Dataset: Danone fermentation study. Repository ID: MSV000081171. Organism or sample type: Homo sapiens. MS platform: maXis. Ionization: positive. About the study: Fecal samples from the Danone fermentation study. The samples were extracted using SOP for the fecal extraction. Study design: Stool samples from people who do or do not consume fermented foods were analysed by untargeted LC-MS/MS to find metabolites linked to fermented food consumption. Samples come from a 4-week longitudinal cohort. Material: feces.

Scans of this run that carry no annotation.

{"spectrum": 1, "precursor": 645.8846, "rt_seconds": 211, "mz_array": [89.0570,102.0686,133.0848,149.0605,175.0971,177.1121,180.1099,191.0714,199.1259,232.1280,241.1719,254.1440,289.1160,318.0674,333.1646,335.1843,337.1044,340.1919,404.2357,446.7448,485.2453,635.9036,637.8712,642.3782,643.3149,643.4108,643.8939,645.8909], "intensity_array": [288,135,234,435,119,121,107,113,155,104,107,119,104,102,183,119,999,138,110,107,102,127,415,116,144,412,262,573]}

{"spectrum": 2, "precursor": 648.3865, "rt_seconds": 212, "mz_array": [89.0577,102.0666,117.0877,133.0843,149.0620,155.0990,164.1039,168.1076,177.1112,221.1387,232.1226,243.1524,254.1586,265.1628,301.0925,303.1306,335.1848,337.1048,338.1070,339.1044,365.0490,415.1369,452.3162,646.3873,646.4261,648.3788], "intensity_array": [240,35,39,306,51,69,31,47,71,83,31,32,35,113,39,52,70,999,95,30,37,31,31,55,50,112]}

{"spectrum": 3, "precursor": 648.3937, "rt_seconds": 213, "mz_array": [81.0337,89.0575,102.0644,133.0677,133.0857,149.0602,150.0634,161.0585,177.1103,199.1244,221.1362,243.1540,285.0645,335.1816,336.1854,337.1045,338.1056,338.2063,343.1339,365.1257,645.3578,645.8989], "intensity_array": [34,111,47,30,98,97,34,36,106,34,42,31,31,49,36,999,167,32,33,32,32,44]}

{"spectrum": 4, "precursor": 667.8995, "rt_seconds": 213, "mz_array": [89.0581,131.0581,133.0868,146.0935,164.1104,175.0932,177.1111,199.1248,212.1111,257.0912,265.1436,276.1626,310.2508,325.1956,352.1804,359.4104,381.1822,409.1556,493.3156,538.1716,603.8137,614.3436,656.9099,659.3862,665.4216,665.9190,665.9658,667.8986], "intensity_array": [999,238,951,256,208,208,535,208,208,262,268,250,262,250,208,262,238,274,220,297,256,208,387,565,690,280,256,809]}

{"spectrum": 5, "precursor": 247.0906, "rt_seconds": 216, "mz_array": [83.0406,105.0314,123.0717,131.0727,135.0759,137.0924,139.0037,141.0884,144.0443,146.0719,171.1092,173.1090,188.0630,193.0207,203.0923,215.0692,229.0792,230.1439,231.1347,234.1043,247.0923], "intensity_array": [39,133,37,41,48,43,59,43,57,48,66,41,46,50,48,62,98,57,50,41,999]}

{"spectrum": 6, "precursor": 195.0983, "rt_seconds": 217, "mz_array": [89.0565,99.0420,101.0553,131.0353,133.0827,135.0457,150.0878,151.0380,151.1032,153.0371,154.9452,163.0681,166.0526,172.1292,172.9484,173.0350,176.1059,177.1364,177.1581,182.0835,193.0816,195.0997], "intensity_array": [50,55,40,50,47,117,77,45,52,95,55,72,47,92,40,60,40,55,40,75,75,999]}

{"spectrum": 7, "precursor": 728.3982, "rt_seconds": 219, "mz_array": [81.0329,83.0480,168.1037,183.1448,224.1011,242.1114,282.1450,308.1223,318.1407,337.1071,377.1812,405.1754,447.1491,474.2303,475.2407,502.2295,504.2505,518.2606,587.3165,588.3237,615.2529,615.3195,616.3151,700.4103,701.4029,725.4073,726.4135,728.3991], "intensity_array": [35,38,42,44,62,104,80,35,37,69,82,78,44,178,47,71,47,40,92,57,37,131,80,109,82,47,41,999]}

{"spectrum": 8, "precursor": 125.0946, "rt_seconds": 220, "mz_array": [81.0673,83.0518,84.9583,102.9677,105.0607,107.0839,115.9636,125.0958], "intensity_array": [56,41,110,71,40,166,30,999]}

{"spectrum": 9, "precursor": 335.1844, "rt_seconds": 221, "mz_array": [106.0579,106.0712,118.8657,130.0641,137.0923,139.0735,140.8418,142.8383,149.0580,149.1147,150.0625,161.0739,179.0445,182.1342,183.9522,204.0499,205.0988,211.1066,212.1322,226.0968,258.1260,290.1967,299.1930,302.2162,313.0602,316.2625,333.1757,335.1824], "intensity_array": [16,14,15,28,16,26,15,17,91,14,64,14,15,14,14,23,17,14,16,18,16,14,16,15,17,43,22,999]}

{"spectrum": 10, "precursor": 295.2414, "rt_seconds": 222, "mz_array": [95.0505,99.0781,115.0545,127.1110,133.0671,145.0984,149.0979,153.1277,155.1042,163.1085,167.8394,181.1240,183.1363,186.0308,191.1103,197.0103,203.0345,209.1148,211.0708,237.0919,249.1847,249.2279,259.1655,277.1861,277.2256,278.2299,279.1287,285.0555], "intensity_array": [93,217,91,232,126,151,98,146,144,177,101,106,106,98,194,134,106,999,116,98,96,121,103,91,350,114,126,134]}

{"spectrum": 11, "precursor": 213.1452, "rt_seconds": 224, "mz_array": [95.0453,96.0430,99.0424,100.0470,106.0381,110.1043,111.0837,124.1207,125.0966,134.1011,136.1043,136.1212,141.0884,143.0747,149.0560,150.0627,151.0615,154.1275,165.0892,166.0111,166.1151,176.1504,178.0695,180.1096,189.0455,191.0829,194.1458,213.1442], "intensity_array": [45,49,55,59,51,63,71,73,45,43,51,88,77,57,157,369,98,61,47,47,112,243,59,84,45,63,43,999]}

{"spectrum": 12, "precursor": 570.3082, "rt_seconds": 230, "mz_array": [127.0727,137.0962,160.1130,165.0876,255.2104,260.1532,261.1133,281.2264,285.1726,337.1003,365.1451,365.2803,389.1905,394.3151,395.3049,412.3235,413.3241,430.3586,472.3428,483.9831,492.2782,510.2914,511.2815,558.5776,567.3434,568.1926,568.3536,570.3102], "intensity_array": [100,170,115,183,235,125,125,148,108,303,175,110,115,128,100,599,108,113,148,108,108,386,163,128,253,103,180,999]}

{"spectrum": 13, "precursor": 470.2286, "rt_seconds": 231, "mz_array": [125.0954,141.0873,177.1217,179.1092,213.1480,224.1179,233.0768,233.1225,234.0862,251.0834,251.1462,261.0751,261.1091,261.1578,262.1098,267.1439,272.0543,301.1187,301.1551,302.1626,303.1387,309.1563,317.1987,325.1717,348.1662,449.2402,467.2640,467.3250], "intensity_array": [100,72,63,68,106,51,326,51,57,53,63,65,999,74,109,59,51,57,941,95,77,65,60,62,59,72,77,81]}

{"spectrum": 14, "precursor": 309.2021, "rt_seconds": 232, "mz_array": [79.0567,81.0334,97.0673,111.0842,123.1140,149.0947,160.9893,177.1613,179.0037,182.1247,196.9908,205.0883,215.1808,223.0310,229.0232,244.0943,266.1343,274.0972,275.2072,280.1335,290.2030,291.1860,292.2415,295.0855,299.1573,307.1834,307.2338,309.2011], "intensity_array": [92,155,92,106,112,175,86,86,123,92,86,106,86,100,112,92,86,100,118,86,144,100,103,152,112,187,126,999]}

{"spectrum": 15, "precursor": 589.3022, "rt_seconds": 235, "mz_array": [211.1183,261.1096,297.1260,299.1400,300.1443,333.1824,334.1846,343.1618,346.1891,347.1950,348.2102,349.2026,351.1740,362.2187,392.1970,404.2019,405.1986,406.2131,421.2394,422.2371,447.2119,464.2169,465.2243,466.2342,467.2328,468.2597,587.2911,589.3028], "intensity_array": [23,45,21,111,25,55,22,33,192,40,102,44,24,28,58,25,36,102,40,28,39,246,306,246,95,21,44,999]}

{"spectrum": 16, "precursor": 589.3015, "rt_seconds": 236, "mz_array": [211.1250,261.1085,299.1404,300.1429,301.1524,318.1610,332.1763,333.1827,334.1855,346.1910,347.1944,348.2043,349.2032,392.1967,393.2017,405.2013,406.2111,407.2154,421.2372,422.2439,447.2153,464.2187,465.2250,466.2319,467.2370,468.2390,587.2925,589.3031], "intensity_array": [33,19,197,52,31,20,27,135,46,238,77,99,44,71,24,28,97,34,59,40,35,298,327,410,96,20,24,999]}

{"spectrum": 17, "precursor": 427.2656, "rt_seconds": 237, "mz_array": [105.0300,117.0915,120.0823,169.1225,184.0813,190.9598,215.0239,227.1125,233.1815,235.1023,243.1531,249.0976,252.1779,252.2021,258.1118,260.3074,269.1461,291.2063,310.1140,330.2036,344.1483,368.2519,393.0658,399.1163,407.2826,419.2159,425.3040,427.2661], "intensity_array": [78,393,80,90,76,78,129,71,142,76,87,138,73,78,117,78,76,94,158,78,96,73,101,108,101,110,172,999]}

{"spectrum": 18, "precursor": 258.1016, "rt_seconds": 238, "mz_array": [99.0787,105.0323,106.0355,117.0898,131.0020,145.0706,160.9912,163.0739,164.0779,165.0801,179.0010,180.0081,189.0421,191.0604,197.0110,197.0827,198.0180,199.0133,206.0868,207.0559,209.0659,215.0228,216.0244,233.0315,239.1328,240.1348,255.0567,258.1011], "intensity_array": [37,218,41,89,27,40,131,302,250,35,318,47,38,40,469,308,41,29,120,43,73,699,73,38,32,70,35,999]}

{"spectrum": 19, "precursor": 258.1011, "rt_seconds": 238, "mz_array": [95.0504,105.0322,106.0374,117.0901,118.0935,124.0462,145.0694,157.0537,160.9901,163.0748,164.0778,165.0826,166.0587,179.0014,180.0031,189.0455,191.0588,197.0114,197.0820,198.0146,206.0878,209.0655,210.0653,215.0226,216.0234,233.0295,240.1287,258.1018], "intensity_array": [19,265,24,73,31,23,47,22,137,257,198,26,17,298,26,30,53,313,254,36,193,54,20,458,36,29,42,999]}

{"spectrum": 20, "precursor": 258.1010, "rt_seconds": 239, "mz_array": [105.0322,106.0355,117.0897,118.0941,145.0691,154.0737,157.0498,160.9890,163.0747,164.0784,173.0481,177.0718,179.0011,189.0439,191.0594,197.0122,197.0828,198.0132,199.0123,206.0877,207.0532,209.0645,215.0228,216.0272,233.0249,239.1273,240.1269,258.1016], "intensity_array": [185,17,97,43,69,18,19,101,200,143,23,25,159,19,53,269,223,19,17,155,15,55,384,25,19,25,35,999]}

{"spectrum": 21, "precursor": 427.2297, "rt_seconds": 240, "mz_array": [83.0891,107.0856,121.0984,123.0455,135.0869,138.0959,149.0534,160.9971,167.1019,171.0806,194.1212,195.1270,211.1201,243.1753,277.2105,280.0809,308.1586,309.1765,309.2394,310.1123,317.1778,328.1997,370.2086,371.2315,393.2195,425.2469,425.3063,427.2315], "intensity_array": [70,80,92,76,84,76,88,113,80,74,72,70,72,80,76,74,80,78,70,100,97,70,70,123,88,111,117,999]}

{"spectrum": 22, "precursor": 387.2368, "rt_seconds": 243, "mz_array": [90.0522,109.0617,120.0054,123.1172,127.1101,149.0634,153.0885,165.1337,166.0875,173.0989,189.1152,195.1368,209.0547,223.1304,229.0779,229.1562,231.1308,232.1267,273.1830,295.1379,305.2059,313.1923,329.1537,339.2136,340.1339,368.1572,369.2263,387.2390], "intensity_array": [114,107,114,127,117,101,117,163,153,107,351,143,140,104,117,104,107,114,111,130,120,169,153,163,114,101,117,999]}

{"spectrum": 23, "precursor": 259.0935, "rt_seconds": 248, "mz_array": [120.0823,137.0499,161.1141,172.0937,196.1730,208.0893,215.1952,217.1862,237.0980,247.1496,255.1427,255.1657,259.0935], "intensity_array": [6,6,6,5,9,6,7,7,6,9,5,7,999]}

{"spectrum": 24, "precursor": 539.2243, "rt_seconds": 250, "mz_array": [117.0719,120.0978,135.0805,147.1170,163.1140,203.0746,217.1340,217.1606,257.1364,265.1740,267.0511,283.1656,374.3710,398.2097,404.0723,406.3298,479.1924,488.3073,498.4891,507.5035,522.3333,536.2224,536.3347,536.4182,537.2510,537.2987,537.3386,539.2259], "intensity_array": [26,20,18,18,23,18,19,26,21,20,20,18,39,22,18,21,45,27,25,19,20,123,69,23,48,29,93,999]}

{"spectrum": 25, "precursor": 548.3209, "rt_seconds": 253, "mz_array": [97.0271,147.0431,149.0544,160.0579,166.0858,169.0868,199.1510,201.1285,215.0279,233.0805,234.0820,337.0539,337.1048,338.1064,339.1115,388.2850,440.2828,459.3555,477.2910,483.3007,526.9909,530.3148,531.3161,533.3122,545.3503,546.2952,546.3382,548.3189], "intensity_array": [42,47,82,46,49,38,71,46,40,226,44,68,999,183,40,63,104,38,43,43,97,141,51,47,60,58,46,193]}

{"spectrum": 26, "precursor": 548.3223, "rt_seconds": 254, "mz_array": [119.0471,163.0782,183.1065,223.0787,226.0890,233.0794,256.1304,277.0804,277.1385,277.2163,283.1682,305.1528,305.6828,311.2210,315.6691,336.1324,337.0217,337.1029,338.1086,390.3020,422.2252,465.2716,488.6793,530.2984,530.3461,545.3499,546.3201,548.3247], "intensity_array": [63,101,72,63,68,257,94,79,80,63,80,63,68,61,61,70,61,999,306,77,84,66,63,72,66,117,66,215]}

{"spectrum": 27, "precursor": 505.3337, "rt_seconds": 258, "mz_array": [75.8866,120.0800,123.1155,155.1045,184.1185,189.1118,217.1237,231.1469,233.0817,261.1069,265.1076,291.1682,301.1751,343.1686,374.2294,381.2541,385.1811,386.1985,453.3123,461.2742,486.3163,488.2995,502.3093,503.2210,503.2593,503.3029,503.3380,505.3333], "intensity_array": [29,32,49,28,26,38,40,29,32,47,29,28,26,30,37,30,27,38,36,38,32,35,38,53,29,72,47,999]}

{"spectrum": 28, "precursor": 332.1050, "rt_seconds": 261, "mz_array": [105.0323,140.0117,141.0557,149.0583,150.0636,177.0276,191.1440,273.0369,295.1900,323.1938,332.1069], "intensity_array": [65,335,49,999,107,325,36,30,30,31,680]}

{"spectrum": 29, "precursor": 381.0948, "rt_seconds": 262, "mz_array": [123.0514,124.0733,135.0824,137.0962,155.1101,187.1360,209.1533,215.0287,218.9843,231.0908,233.0792,240.1761,255.0944,267.1740,269.1219,276.1158,276.1621,283.1401,301.0651,310.1526,335.2380,345.2730,363.3021,364.2454,372.7594,379.1100,379.2623,381.0954], "intensity_array": [87,84,76,242,79,76,84,103,82,144,248,79,73,82,90,76,98,90,79,101,82,76,147,144,76,76,90,999]}

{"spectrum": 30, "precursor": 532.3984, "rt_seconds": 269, "mz_array": [85.0270,87.0438,131.0891,140.1106,149.0585,157.0913,158.1170,161.0932,161.1320,166.0842,166.1338,207.0586,210.1519,222.0619,233.0788,261.1113,313.1378,319.1783,325.2125,337.0981,375.2562,430.6754,485.2872,515.2795,530.3527,530.4044,530.8422,532.4020], "intensity_array": [69,69,79,83,69,100,73,92,85,92,71,73,71,81,75,75,69,98,85,112,73,75,85,112,166,98,77,999]}

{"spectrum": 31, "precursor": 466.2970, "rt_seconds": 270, "mz_array": [121.1015,126.0194,135.1158,147.1189,149.0596,163.1458,177.1238,177.1725,189.1639,201.1674,203.1779,217.1964,245.0846,247.0924,256.1198,295.1612,299.2708,323.2762,324.2757,341.2886,342.2975,344.1918,370.1981,463.1880,463.2701,463.3051,463.3468,466.2991], "intensity_array": [144,159,95,80,66,95,151,77,95,80,82,77,84,89,77,95,75,97,100,244,67,166,87,75,131,118,168,999]}

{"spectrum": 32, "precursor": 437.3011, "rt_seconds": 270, "mz_array": [84.0760,95.0839,97.1008,121.0687,124.1083,125.0928,140.1100,149.0947,157.0919,159.1147,165.1259,167.0671,189.1103,204.1800,251.1356,267.2020,279.1517,286.2162,288.1522,304.1177,324.6666,328.6625,339.2256,399.1820,422.3106,435.2063,435.2690,437.3018], "intensity_array": [81,114,96,91,81,101,81,78,109,78,78,78,131,104,111,157,83,109,94,124,86,78,167,89,187,349,999,486]}

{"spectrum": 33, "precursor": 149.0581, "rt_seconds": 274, "mz_array": [81.0329,83.0859,90.9025,91.0555,105.0322,121.0280,149.0584], "intensity_array": [12,8,13,14,219,44,999]}

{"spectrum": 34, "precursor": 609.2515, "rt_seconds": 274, "mz_array": [111.0795,129.0737,155.1068,169.0979,186.1297,227.1461,228.1438,261.1091,262.1123,289.1723,336.2241,337.0969,346.2046,377.2380,379.1774,425.3679,429.1910,489.2183,519.6193,549.2315,550.2297,592.3660,606.3184,606.3525,606.3890,607.3182,607.4058,609.2526], "intensity_array": [36,74,44,49,45,108,61,71,45,38,47,94,58,46,40,39,67,55,45,219,91,51,47,57,56,106,62,999]}

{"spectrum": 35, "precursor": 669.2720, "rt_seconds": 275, "mz_array": [85.0310,142.0776,145.1028,169.0990,171.1165,184.1205,209.1271,227.1441,236.1569,245.0976,283.1584,287.1638,316.1802,333.0311,337.1039,338.1087,353.0602,353.0998,353.1976,354.1103,355.2728,369.0878,549.2300,550.2412,609.2532,610.2556,667.4290,669.2747], "intensity_array": [63,82,76,112,127,120,74,112,64,66,77,67,67,81,790,247,82,379,69,140,66,71,168,137,181,179,84,999]}

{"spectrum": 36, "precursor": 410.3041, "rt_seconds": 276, "mz_array": [83.0477,99.0423,106.0457,107.0817,115.0672,139.0094,167.1002,170.1070,196.0468,198.1052,199.0926,221.1855,227.1294,239.0004,248.1226,251.2463,276.9692,292.2229,294.2180,302.1154,302.1441,304.1075,310.1415,333.2137,382.4123,387.2068,403.1219,410.3047], "intensity_array": [42,45,37,29,29,44,30,55,31,37,49,29,29,31,39,31,31,30,64,33,58,29,32,30,33,41,33,999]}

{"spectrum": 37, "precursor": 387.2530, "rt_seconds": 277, "mz_array": [97.0630,109.0616,119.0826,123.0814,132.0571,141.0655,145.0977,171.1055,175.1082,185.1315,199.1509,203.1523,209.1416,215.1441,273.1779,305.2202,309.2198,323.2378,333.2231,334.2312,351.2274,352.2334,369.2425,370.2115,370.2478,385.2334,385.2693,387.2542], "intensity_array": [153,103,51,44,46,49,53,68,55,44,51,51,50,55,46,47,69,450,52,60,212,86,999,52,122,71,50,746]}

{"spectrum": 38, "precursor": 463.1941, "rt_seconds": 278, "mz_array": [95.0469,123.1166,131.0923,149.0611,149.1303,151.0632,163.0795,195.1017,220.1716,234.0807,281.1701,293.1797,297.7952,301.1551,335.1278,347.1106,347.1941,360.0662,367.1840,379.2187,382.1698,386.7083,400.9544,401.2719,443.2681,461.2213,461.2827,463.1938], "intensity_array": [15,22,13,17,17,16,18,16,16,18,17,25,14,16,15,112,17,18,20,16,16,15,17,15,33,26,39,999]}

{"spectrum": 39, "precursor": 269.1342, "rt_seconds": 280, "mz_array": [82.9845,85.0936,93.0673,113.0483,119.0892,122.0521,122.1053,126.1338,133.0992,135.0560,137.0999,138.0369,139.1119,149.0603,153.0907,155.0497,168.0786,184.0685,194.1192,216.0355,217.0693,217.1548,227.1054,251.1680,259.2128,261.1604,267.1928,269.1358], "intensity_array": [75,69,66,75,99,72,55,58,52,58,83,61,99,110,47,61,116,52,44,91,88,55,66,58,55,55,80,999]}

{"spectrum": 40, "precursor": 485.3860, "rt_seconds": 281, "mz_array": [99.0782,101.0596,105.0944,112.0844,121.0990,125.0954,135.1149,146.0998,152.0986,158.1040,176.0750,194.0249,201.1273,210.1282,225.0813,227.1419,231.1445,261.1069,275.1062,299.0829,353.8107,393.1334,466.3773,467.3051,482.3732,483.1565,483.2518,485.3846], "intensity_array": [53,75,53,465,93,135,75,90,58,77,53,58,72,74,60,104,61,100,60,68,56,58,67,79,88,321,61,999]}

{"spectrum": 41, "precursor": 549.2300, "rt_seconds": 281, "mz_array": [145.0968,149.0601,172.1393,189.1264,207.0608,228.1579,233.0739,234.1187,295.1581,336.0778,337.1037,338.1017,339.1131,359.1969,371.2356,378.2126,384.2945,388.2930,389.2590,404.1894,407.2384,416.7348,453.7192,527.5012,541.7394,546.3495,547.3625,549.2325], "intensity_array": [69,81,77,89,118,75,258,75,79,73,999,207,154,87,79,71,99,81,73,73,83,73,69,69,77,118,650,571]}

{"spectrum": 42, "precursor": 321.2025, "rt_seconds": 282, "mz_array": [95.0938,123.0426,131.0036,137.0540,140.1199,149.0579,151.0191,152.0624,165.0434,168.0451,179.1038,188.1418,215.0796,217.1245,221.0856,236.0856,261.0948,275.2006,279.2134,280.2177,294.1141,301.2509,303.1530,308.6624,311.6767,317.6625,319.1874,321.2008], "intensity_array": [51,49,53,77,65,57,61,47,49,55,49,59,57,51,105,57,49,81,49,51,53,51,63,55,57,67,83,999]}

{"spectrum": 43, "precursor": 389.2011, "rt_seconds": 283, "mz_array": [121.1004,140.0067,149.0101,149.0584,154.0014,163.0064,182.0332,185.0477,187.1483,190.9836,191.0388,201.0432,210.0643,219.0583,238.0648,238.0965,247.1059,265.0587,266.1273,267.1321,306.9983,321.1251,325.1966,345.0541,349.1408,371.1857,371.2575,387.2090], "intensity_array": [40,95,42,115,139,99,112,36,39,53,71,71,283,80,63,476,68,71,999,42,45,98,38,45,46,50,66,58]}

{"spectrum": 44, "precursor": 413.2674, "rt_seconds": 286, "mz_array": [81.0706,143.1082,150.0654,158.0466,181.1267,183.9962,184.0767,189.0819,203.1229,248.1439,269.1886,285.0677,289.1570,299.0692,302.2277,306.1396,309.2325,315.2375,333.2871,355.2325,360.2798,375.0702,379.2515,398.2258,411.1332,411.2331,411.2737,413.2669], "intensity_array": [60,58,60,54,55,58,58,49,57,50,52,55,52,60,50,52,50,49,54,50,55,57,76,71,80,60,83,999]}

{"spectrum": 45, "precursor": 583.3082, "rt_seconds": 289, "mz_array": [83.0478,194.0978,211.0966,237.1685,261.1150,267.1591,270.1436,275.1660,337.1039,338.1068,345.1962,347.2246,354.6524,373.2203,387.0112,395.2015,401.2230,409.2148,423.1969,437.2107,511.2607,562.3263,563.6833,579.9014,580.3599,581.3196,581.3622,583.3115], "intensity_array": [40,26,26,27,51,44,28,53,175,96,30,37,25,38,31,124,28,42,67,47,25,28,28,25,32,73,84,999]}

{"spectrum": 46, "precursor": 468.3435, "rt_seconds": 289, "mz_array": [139.1083,153.0908,166.0922,185.0842,188.1088,208.9596,233.0493,235.1444,239.1500,249.2186,261.1077,282.2315,305.0955,305.2571,332.0407,333.2232,351.2723,380.1851,413.2822,417.2882,449.2874,450.3357,451.3390,457.2079,465.2855,466.2731,466.3564,468.3457], "intensity_array": [88,145,118,86,88,106,71,106,106,69,577,86,96,88,71,69,86,69,106,71,83,729,302,83,106,91,128,999]}

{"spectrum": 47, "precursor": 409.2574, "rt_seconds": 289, "mz_array": [87.0447,115.0344,121.1022,127.1127,129.0732,131.1171,139.0157,149.0683,171.1158,183.0988,184.1183,198.0823,209.0645,215.0235,226.1176,229.1647,231.0791,238.1817,263.0691,285.1684,298.9596,303.1084,325.2209,364.1920,375.3012,391.2571,401.1169,407.2431], "intensity_array": [380,549,464,999,450,380,549,408,479,422,408,436,493,507,535,408,394,380,394,394,422,464,422,380,577,464,535,436]}

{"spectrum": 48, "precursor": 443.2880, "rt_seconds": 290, "mz_array": [99.0798,111.1078,123.1147,125.1003,151.0741,157.1397,162.1049,163.1144,165.1253,166.0296,173.1341,178.1281,189.1229,208.1203,213.0399,217.1563,233.0840,242.1847,245.1294,256.1953,263.0882,292.1936,342.6762,387.9908,410.1464,423.3025,441.3091,443.2902], "intensity_array": [46,48,46,50,66,54,48,40,58,51,63,40,51,50,42,50,87,44,58,43,58,43,47,40,66,58,389,999]}

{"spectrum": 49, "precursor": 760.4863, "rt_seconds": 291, "mz_array": [125.0905,149.0632,158.1049,195.1174,227.1277,245.0757,299.1403,355.8614,359.2216,368.2269,369.1967,399.2284,403.2033,415.2317,441.4931,443.2842,444.2931,491.2911,510.3042,546.3280,556.6804,566.3306,637.2641,658.1080,732.4118,757.3254,757.9402,760.4879], "intensity_array": [105,83,110,114,289,122,134,88,100,107,126,81,86,174,91,205,110,83,129,81,91,100,81,83,95,355,93,999]}

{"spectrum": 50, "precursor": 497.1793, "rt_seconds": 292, "mz_array": [129.0542,145.0357,151.0004,167.0696,215.1812,237.1625,253.1395,261.1116,277.0668,277.1919,281.1792,311.2361,369.2475,374.3050,390.2406,427.3347,443.2622,445.2774,460.3073,463.3746,477.3135,478.1744,479.2596,494.3833,495.1929,495.2878,495.3338,497.1798], "intensity_array": [38,35,33,36,45,45,32,169,45,33,33,35,36,79,34,36,33,41,36,60,41,33,43,37,76,35,44,999]}

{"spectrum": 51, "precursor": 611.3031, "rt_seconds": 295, "mz_array": [133.0990,163.0763,169.0611,170.1230,185.0830,215.1163,221.1332,242.1293,253.1089,268.1564,331.1845,337.1031,337.1571,346.2099,365.1299,403.0890,423.1942,437.2198,451.0710,478.2628,495.2642,553.2591,578.7490,608.3639,609.2559,609.3230,609.4171,611.3063], "intensity_array": [48,43,50,58,49,44,46,57,50,52,59,70,45,48,117,50,190,48,60,50,49,48,44,68,55,187,118,999]}
